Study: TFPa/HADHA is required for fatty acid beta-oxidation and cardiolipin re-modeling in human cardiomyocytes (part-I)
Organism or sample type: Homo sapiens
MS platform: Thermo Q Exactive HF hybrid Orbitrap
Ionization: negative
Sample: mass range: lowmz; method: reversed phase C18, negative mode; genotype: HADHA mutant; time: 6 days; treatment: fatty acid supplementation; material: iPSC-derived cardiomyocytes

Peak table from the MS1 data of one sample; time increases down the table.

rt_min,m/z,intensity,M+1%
6.50,344.1354,9.6e5,19
6.50,120.0555,4.4e5,-
6.50,288.0308,2.5e5,-
6.50,612.5582,2.3e5,39
6.50,329.1911,1.6e5,-
6.50,864.5748,1.4e5,64
6.50,272.0961,2.0e5,-
6.50,255.0726,1.7e5,-
6.51,798.5939,1.0e6,21
6.51,212.0158,7.0e5,-
6.51,359.1534,2.0e5,-
6.52,621.5581,1.6e5,50
6.53,804.5926,3.0e5,46
6.53,405.3040,1.2e5,-
6.54,704.5605,8.1e5,44
6.54,659.5264,5.3e5,51
6.54,797.6537,5.1e5,51
6.54,464.3307,4.9e5,-
6.54,847.6440,3.4e5,-
6.54,645.5107,3.3e5,56
6.54,302.0886,3.3e5,-
6.54,953.6948,3.1e5,57
6.54,939.6801,3.0e5,-
6.54,822.6030,2.7e5,48
6.54,298.1299,2.4e5,-
6.54,507.3752,2.4e5,-
6.54,577.4147,2.3e5,-
6.54,493.3588,1.9e5,-
6.54,605.4468,1.8e5,24
6.54,294.1794,1.6e5,-
6.54,420.3227,1.6e5,-
6.54,217.9230,1.6e5,-
6.54,369.1589,1.5e5,-
6.54,563.3988,1.4e5,-
6.54,256.0830,1.3e5,-
6.54,341.1274,1.3e5,-
6.56,215.8958,1.4e5,-
6.56,208.3537,1.3e5,-
6.56,1174.2930,4.6e5,85
6.56,166.0395,3.1e5,-
6.56,225.0251,2.0e5,-
6.57,240.0581,8.5e5,12
6.57,331.2675,4.1e5,-
6.57,149.0085,3.3e5,-
6.57,1173.2914,3.2e5,-
6.57,940.6822,2.2e5,-
6.58,314.0780,7.9e5,-
6.58,241.0562,7.0e5,-
6.58,677.5369,4.8e5,43
6.58,315.0750,4.5e5,18
6.58,297.0470,3.8e5,-
6.58,224.0270,2.6e5,-
6.58,225.0615,1.4e5,-
6.58,379.2692,1.3e5,-
6.58,115.0752,1.3e5,-
6.58,927.6792,1.3e5,84
6.59,671.5267,3.6e5,49
6.59,663.5211,3.0e5,41
6.59,849.6475,2.5e5,40
6.59,286.1116,1.9e5,-
6.59,148.0506,1.8e5,-
6.59,212.1299,8.4e5,-
6.59,212.0969,1.3e5,-
6.60,686.5452,2.8e5,-
6.61,144.0556,2.9e5,-
6.62,913.6639,2.3e5,49
6.62,685.5420,5.2e5,-
6.62,769.6242,4.2e5,55
6.62,848.6478,3.3e5,-
6.62,821.6332,2.2e5,52
6.62,159.0665,2.0e5,-
6.62,417.3222,1.7e5,-
6.62,493.3598,1.5e5,-
6.62,715.5530,1.4e5,65
6.62,253.2172,1.3e5,-
6.63,640.5641,8.4e5,41
6.63,613.5449,5.9e5,57
6.63,874.6566,5.4e5,61
6.63,737.5517,3.5e5,60
6.63,132.3655,2.9e5,-
6.63,565.4394,2.8e5,35
6.63,132.3687,1.5e5,-
6.63,577.5682,1.5e5,-
6.63,132.6165,1.4e5,-
6.63,834.6244,1.2e5,-
6.64,743.6157,3.9e5,60
6.64,132.0556,3.3e5,-
6.64,689.5372,2.7e5,48
6.65,740.6425,3.6e5,47
6.65,860.6401,2.9e5,51
6.65,726.6266,2.1e5,42
6.65,680.6208,1.4e5,-
6.65,882.6608,1.3e5,60
6.65,716.5971,4.9e5,-
6.65,717.6011,4.2e5,55
6.65,690.5817,2.8e5,-
6.65,481.3309,1.3e5,-
6.65,105.0446,1.3e5,-
6.65,692.5808,1.2e5,-
6.65,108.0191,1.2e5,-
6.66,122.0347,2.1e5,-
6.66,714.6265,1.4e5,64
6.66,215.9000,1.3e5,-
6.68,211.2279,2.1e5,-
6.68,900.6719,2.0e5,45
6.68,691.5846,1.3e5,-
6.68,226.0903,1.2e5,-
6.68,788.5465,1.7e5,-
6.69,613.5055,3.8e5,38
6.69,603.4766,1.9e5,45
6.69,822.6034,1.9e5,53
6.70,862.5961,1.5e5,51
6.70,395.2653,1.3e5,-
6.71,220.0198,1.5e5,-
6.72,119.0239,2.7e5,-
6.72,212.1267,2.5e5,-
6.72,737.5519,9.6e5,56
6.72,115.9195,7.5e5,-
6.72,577.5679,3.1e5,51
6.72,119.9458,2.3e5,-
6.72,116.0242,2.2e5,-
6.72,806.6077,2.1e5,43
6.73,130.0399,3.9e5,-
6.73,208.3535,1.4e5,-
6.73,116.9713,1.4e5,-
6.73,133.0396,1.3e5,-
6.74,212.1308,7.9e5,-
6.74,212.9273,1.9e5,-
6.75,746.5720,1.6e5,-
6.75,141.0522,1.2e5,-
6.75,679.5084,9.7e5,39
6.75,146.9649,9.6e5,-
6.75,629.4924,8.6e5,46
6.75,101.9325,5.8e5,-
6.75,139.0059,4.9e5,-
6.75,706.5272,2.5e5,60
6.75,303.2332,2.0e5,-
6.75,577.4149,1.9e5,-
6.75,473.2830,1.6e5,-
6.75,854.5903,1.5e5,68
6.75,742.5767,1.3e5,-
6.77,212.9237,1.3e5,-
6.77,212.0488,1.2e5,-
6.78,114.9351,1.9e5,-
6.78,838.5519,2.4e5,-
6.78,873.7084,2.2e5,54
6.78,729.5685,2.2e5,-
6.78,134.8935,2.2e5,-
6.78,282.2521,1.8e5,-
6.78,715.5529,1.6e5,62
6.78,171.1381,1.5e5,-
6.78,930.5838,1.4e5,29
6.78,405.3040,1.4e5,-
6.79,862.5958,7.2e5,-
6.79,610.5790,6.2e5,40
6.79,799.6063,1.9e5,-
6.79,730.5727,1.7e5,-
6.79,215.9002,1.3e5,-
6.79,656.5118,1.3e5,-
6.80,596.5629,5.7e5,45
6.80,865.5708,1.7e5,51
6.80,208.3504,1.4e5,-
6.80,255.0727,1.3e5,-
6.81,844.6446,5.9e5,84
6.81,868.6898,4.9e5,63
6.81,493.3601,1.6e5,22
6.81,420.3228,1.5e5,-
6.81,839.5554,1.3e5,-
6.81,195.1481,1.2e5,-
6.82,848.5804,4.0e5,47
6.82,863.5993,3.7e5,27
6.82,871.6605,3.4e5,62
6.82,854.6745,1.7e5,71
6.82,304.2439,1.3e5,-
6.82,605.4469,1.3e5,29
6.82,212.0166,7.8e5,-
6.82,678.6054,5.7e5,45
6.82,664.5895,5.0e5,51
6.82,655.5090,2.3e5,-
6.82,657.5702,2.2e5,-
6.82,828.6590,1.4e5,-
6.82,123.0552,1.3e5,-
6.83,592.5673,2.3e5,57
6.83,847.6493,1.5e5,-
6.83,111.0188,1.2e5,-
6.85,752.5516,5.0e5,65
6.85,818.6302,4.6e5,67
6.85,654.5961,3.0e5,24
6.86,842.6741,4.3e5,48
6.86,159.9780,2.2e5,-
6.86,619.4623,1.5e5,-
6.86,311.1688,1.3e5,-
6.86,822.6072,1.3e5,73
6.87,164.0456,2.7e5,-
6.87,136.0505,1.3e5,-
6.88,622.5786,9.1e5,45
6.88,636.5944,9.0e5,53
6.88,116.9273,8.1e5,-
6.88,118.0399,4.7e5,-
6.88,612.5499,2.6e5,47
